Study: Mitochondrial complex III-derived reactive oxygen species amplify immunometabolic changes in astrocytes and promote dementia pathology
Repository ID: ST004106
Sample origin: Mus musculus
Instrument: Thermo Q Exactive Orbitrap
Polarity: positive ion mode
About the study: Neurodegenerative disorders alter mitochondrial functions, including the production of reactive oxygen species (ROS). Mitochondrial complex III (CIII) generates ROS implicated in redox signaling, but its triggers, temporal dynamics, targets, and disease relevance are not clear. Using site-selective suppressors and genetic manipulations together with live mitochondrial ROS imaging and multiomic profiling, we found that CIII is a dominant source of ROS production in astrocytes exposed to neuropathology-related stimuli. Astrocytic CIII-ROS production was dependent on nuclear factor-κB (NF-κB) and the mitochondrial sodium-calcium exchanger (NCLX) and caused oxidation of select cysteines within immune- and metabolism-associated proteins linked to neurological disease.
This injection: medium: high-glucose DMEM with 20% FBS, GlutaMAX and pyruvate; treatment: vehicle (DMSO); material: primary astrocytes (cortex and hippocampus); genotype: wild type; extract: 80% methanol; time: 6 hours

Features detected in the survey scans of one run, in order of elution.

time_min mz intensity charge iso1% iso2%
11.99 284.053 4.9e4 - - -
11.99 380.202 4.6e4 - - -
11.99 161.128 4.0e4 - - -
12.01 176.066 1.3e5 - - -
12.01 187.071 1.2e5 - - -
12.01 259.128 4.6e4 - - -
12.01 142.034 4.4e4 - - -
12.03 207.078 1.8e5 - - -
12.03 508.170 1.5e5 - - -
12.03 490.163 1.1e5 - - -
12.03 198.037 1.1e5 - - -
12.03 569.055 6.9e4 - - -
12.03 185.059 5.7e4 - - -
12.03 494.080 4.8e4 - - -
12.03 267.097 4.5e4 - - -
12.05 375.043 1.3e5 - - -
12.05 508.099 9.5e4 - - -
12.05 413.028 3.8e4 - - -
12.07 191.066 2.2e5 - - -
12.07 414.075 1.7e5 1 29 -
12.07 212.031 1.1e5 - - -
12.07 262.139 5.8e4 - - -
12.07 469.185 5.2e4 - - -
12.07 247.093 4.9e4 - - -
12.10 216.014 3.0e5 - - -
12.10 136.048 6.5e4 - - -
12.10 681.178 6.5e4 - - -
12.10 483.045 6.3e4 - - -
12.10 850.106 5.8e4 - - -
12.10 340.123 5.8e4 - - -
12.10 264.047 5.7e4 - - -
12.10 316.015 5.1e4 - - -
12.10 438.171 4.9e4 - - -
12.10 117.102 4.5e4 - - -
12.10 171.095 4.3e4 - - -
12.10 156.102 3.9e4 - - -
12.10 312.001 3.8e4 - - -
12.12 445.060 2.9e5 - - -
12.12 639.071 2.3e5 1 15 -
12.12 634.113 2.3e5 - - -
